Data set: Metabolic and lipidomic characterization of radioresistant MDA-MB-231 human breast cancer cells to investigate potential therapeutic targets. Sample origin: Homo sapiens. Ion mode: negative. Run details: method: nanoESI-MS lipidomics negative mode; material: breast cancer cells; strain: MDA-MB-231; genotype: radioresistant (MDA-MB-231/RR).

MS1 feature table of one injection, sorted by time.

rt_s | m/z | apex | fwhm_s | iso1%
50 | 604.6 | 3.0e3 | 3 | -
50 | 616.1 | 6.0e3 | 5 | -
50 | 556.6 | 4.9e3 | 4 | -
50 | 790.6 | 4.0e3 | 1 | -
50 | 844.5 | 3.9e3 | 6 | 82
50 | 836.5 | 3.5e3 | 5 | 71
50 | 533.0 | 3.1e3 | 11 | -
50 | 1068.3 | 3.1e3 | 1 | -
50 | 1041.6 | 3.0e3 | 9 | -
51 | 511.1 | 4.7e3 | 5 | -
51 | 883.6 | 4.3e3 | 5 | -
51 | 509.5 | 3.8e3 | 1 | -
51 | 510.6 | 3.0e3 | 1 | -
51 | 1061.4 | 2.9e3 | 3 | -
51 | 580.2 | 6.1e3 | 8 | -
51 | 805.5 | 4.6e3 | 2 | -
51 | 631.9 | 3.3e3 | 1 | -
51 | 640.1 | 3.1e3 | 8 | -
51 | 566.4 | 6.3e3 | 2 | -
51 | 761.6 | 4.9e3 | 2 | -
51 | 783.9 | 4.7e3 | 8 | -
51 | 552.0 | 3.6e3 | 4 | -
51 | 1065.8 | 3.4e3 | 3 | -
51 | 766.6 | 3.3e3 | 4 | -
51 | 540.3 | 2.9e3 | 2 | -
51 | 638.2 | 2.8e3 | 1 | -
51 | 1063.2 | 2.7e3 | 8 | -
51 | 807.5 | 6.4e3 | 1 | -
51 | 632.2 | 4.1e3 | 11 | -
51 | 762.1 | 3.8e3 | 4 | -
51 | 774.4 | 3.6e3 | 5 | -
51 | 579.0 | 3.6e3 | 9 | -
51 | 575.6 | 3.3e3 | 3 | -
51 | 593.3 | 3.2e3 | 6 | -
51 | 604.9 | 2.9e3 | 15 | -
51 | 634.0 | 2.7e3 | 8 | -
51 | 509.1 | 5.5e3 | 15 | -
51 | 577.3 | 4.4e3 | 10 | -
51 | 819.5 | 4.1e3 | 3 | -
51 | 720.7 | 3.3e3 | 2 | -
51 | 508.6 | 3.3e3 | 2 | -
51 | 506.9 | 2.7e3 | 3 | -
51 | 557.3 | 4.6e3 | 4 | -
51 | 835.5 | 4.6e3 | 5 | 68
51 | 1041.3 | 3.4e3 | 8 | -
51 | 633.4 | 3.1e3 | 2 | -
51 | 721.5 | 3.0e3 | 5 | -
51 | 693.7 | 3.0e3 | 1 | -
51 | 637.0 | 2.9e3 | 9 | -
51 | 539.3 | 5.9e3 | 1 | -
51 | 577.1 | 3.8e3 | 12 | -
51 | 591.7 | 3.4e3 | 1 | 62
51 | 746.6 | 3.3e3 | 9 | -
51 | 859.5 | 2.9e3 | 3 | -
52 | 834.1 | 3.4e3 | 7 | -
52 | 539.0 | 6.6e3 | 10 | -
52 | 567.1 | 5.3e3 | 5 | -
52 | 587.6 | 5.2e3 | 3 | -
52 | 568.3 | 4.8e3 | 1 | -
52 | 834.4 | 3.7e3 | 5 | -
52 | 641.3 | 3.4e3 | 7 | -
52 | 550.1 | 4.3e3 | 6 | -
52 | 816.4 | 2.8e3 | 5 | -
52 | 551.5 | 2.8e3 | 3 | -
52 | 507.1 | 2.7e3 | 9 | -
52 | 819.4 | 3.9e3 | 6 | -
52 | 600.0 | 3.4e3 | 13 | -
52 | 1065.0 | 3.4e3 | 2 | -
52 | 744.6 | 3.3e3 | 6 | -
52 | 532.9 | 3.1e3 | 11 | -
52 | 1062.9 | 3.0e3 | 5 | -
52 | 817.4 | 2.9e3 | 4 | -
52 | 594.3 | 7.3e3 | 2 | -
52 | 590.1 | 5.3e3 | 9 | -
52 | 1068.0 | 4.1e3 | 6 | -
52 | 784.0 | 3.9e3 | 1 | -
52 | 1066.1 | 3.9e3 | 3 | -
52 | 887.1 | 3.2e3 | 1 | -
52 | 693.5 | 3.0e3 | 3 | -
52 | 642.2 | 2.9e3 | 14 | -
52 | 512.2 | 2.8e3 | 10 | -
52 | 578.1 | 6.5e3 | 4 | -
52 | 596.2 | 6.4e3 | 4 | -
52 | 538.0 | 5.6e3 | 6 | -
52 | 592.4 | 4.8e3 | 1 | 59
52 | 863.7 | 4.8e3 | 2 | 68
52 | 775.6 | 4.7e3 | 5 | -
52 | 835.2 | 3.8e3 | 2 | -
52 | 1066.5 | 3.8e3 | 11 | -
52 | 1086.5 | 3.3e3 | 5 | -
52 | 748.6 | 6.1e3 | 6 | -
52 | 758.9 | 5.0e3 | 16 | -
52 | 809.5 | 4.6e3 | 14 | -
52 | 1040.6 | 4.5e3 | 12 | -
52 | 1067.6 | 4.3e3 | 13 | -
52 | 833.3 | 3.8e3 | 5 | -
52 | 792.7 | 3.1e3 | 3 | -
52 | 618.0 | 3.1e3 | 9 | -
52 | 641.0 | 2.9e3 | 12 | -
52 | 644.1 | 2.9e3 | 7 | -
52 | 1028.6 | 2.9e3 | 1 | -
52 | 568.2 | 5.1e3 | 9 | -
52 | 784.8 | 4.4e3 | 3 | -
52 | 766.5 | 3.9e3 | 3 | -
52 | 1086.9 | 3.2e3 | 4 | -
52 | 792.4 | 3.1e3 | 8 | -
52 | 556.1 | 2.8e3 | 2 | -
53 | 576.0 | 5.2e3 | 10 | -
53 | 534.2 | 4.1e3 | 7 | -
53 | 861.6 | 3.7e3 | 7 | -
53 | 865.6 | 2.8e3 | 6 | 67
53 | 746.9 | 2.7e3 | 2 | -
53 | 777.5 | 2.7e3 | 8 | -
53 | 536.0 | 7.3e3 | 8 | -
53 | 632.9 | 4.0e3 | 14 | -
53 | 640.2 | 3.3e3 | 4 | -
53 | 581.6 | 2.9e3 | 2 | -
53 | 641.3 | 2.7e3 | 4 | -
53 | 608.9 | 7.3e3 | 7 | -
53 | 632.9 | 4.5e3 | 9 | -
53 | 805.6 | 4.3e3 | 5 | -
53 | 508.7 | 4.1e3 | 2 | -
53 | 605.8 | 3.3e3 | 8 | -
53 | 1060.4 | 3.1e3 | 7 | -
53 | 775.8 | 3.0e3 | 1 | -
53 | 720.5 | 2.7e3 | 6 | -
53 | 776.3 | 2.7e3 | 2 | -
53 | 565.8 | 7.1e3 | 3 | -
53 | 614.0 | 5.4e3 | 8 | -
53 | 592.1 | 5.3e3 | 8 | -
53 | 1040.7 | 4.1e3 | 2 | -
53 | 567.6 | 3.9e3 | 3 | -
53 | 579.2 | 3.9e3 | 5 | -
53 | 588.8 | 3.8e3 | 6 | -
53 | 883.5 | 3.3e3 | 4 | -
53 | 631.5 | 2.9e3 | 4 | -
53 | 742.6 | 2.8e3 | 6 | -
53 | 761.3 | 5.8e3 | 12 | -
53 | 590.2 | 4.8e3 | 5 | -
53 | 749.7 | 4.2e3 | 2 | -
53 | 540.1 | 3.9e3 | 14 | -
53 | 623.4 | 3.2e3 | 1 | -
53 | 805.2 | 2.8e3 | 2 | -
53 | 610.6 | 6.8e3 | 5 | -
53 | 509.1 | 6.3e3 | 8 | -
53 | 511.1 | 4.6e3 | 6 | -
53 | 1042.5 | 3.9e3 | 3 | 68
53 | 549.2 | 3.4e3 | 5 | -
53 | 750.3 | 3.3e3 | 2 | -
53 | 599.2 | 2.9e3 | 9 | -
53 | 552.1 | 3.5e3 | 16 | -
53 | 561.5 | 6.4e3 | 3 | -
53 | 539.6 | 4.5e3 | 3 | 55
53 | 832.7 | 3.1e3 | 5 | -
53 | 639.1 | 2.7e3 | 10 | -
54 | 579.1 | 3.8e3 | 7 | -
54 | 1066.2 | 3.6e3 | 2 | -
54 | 716.5 | 3.1e3 | 6 | -
54 | 886.7 | 6.1e3 | 4 | -
54 | 588.0 | 5.7e3 | 15 | -
54 | 612.4 | 5.4e3 | 4 | -
54 | 762.4 | 4.0e3 | 5 | -
54 | 600.2 | 3.9e3 | 6 | -
54 | 591.8 | 3.9e3 | 2 | -
54 | 1064.5 | 3.5e3 | 6 | -
54 | 569.1 | 3.1e3 | 9 | 57
54 | 1061.6 | 3.0e3 | 4 | -
54 | 1062.3 | 3.6e3 | 11 | -
54 | 608.0 | 6.7e3 | 18 | -
54 | 578.1 | 6.3e3 | 4 | -
54 | 863.7 | 4.4e3 | 1 | -
54 | 1039.8 | 3.5e3 | 9 | -
54 | 776.6 | 3.5e3 | 3 | -
54 | 1086.0 | 2.7e3 | 6 | -
54 | 616.0 | 5.8e3 | 8 | -
54 | 615.7 | 4.8e3 | 2 | -
54 | 612.7 | 4.8e3 | 2 | -
54 | 750.6 | 4.5e3 | 4 | -
54 | 783.8 | 4.3e3 | 3 | -
54 | 716.4 | 3.5e3 | 2 | -
54 | 666.2 | 3.1e3 | 4 | -
54 | 834.8 | 3.0e3 | 6 | -
54 | 1042.7 | 2.9e3 | 5 | -
54 | 511.5 | 2.7e3 | 1 | -
54 | 748.6 | 6.4e3 | 6 | -
54 | 550.1 | 4.8e3 | 8 | -
54 | 835.6 | 4.6e3 | 9 | -
54 | 568.4 | 4.4e3 | 1 | -
54 | 750.5 | 3.6e3 | 3 | -
54 | 533.9 | 3.5e3 | 2 | -
54 | 774.4 | 3.2e3 | 8 | -
54 | 597.1 | 3.2e3 | 1 | -
54 | 722.6 | 3.2e3 | 5 | 66
54 | 819.0 | 2.7e3 | 2 | -
54 | 818.4 | 5.9e3 | 5 | -
54 | 631.0 | 4.3e3 | 2 | -
54 | 1014.5 | 3.4e3 | 11 | 72
54 | 816.5 | 3.3e3 | 2 | -
54 | 1054.9 | 3.1e3 | 1 | -
54 | 600.8 | 2.8e3 | 14 | -
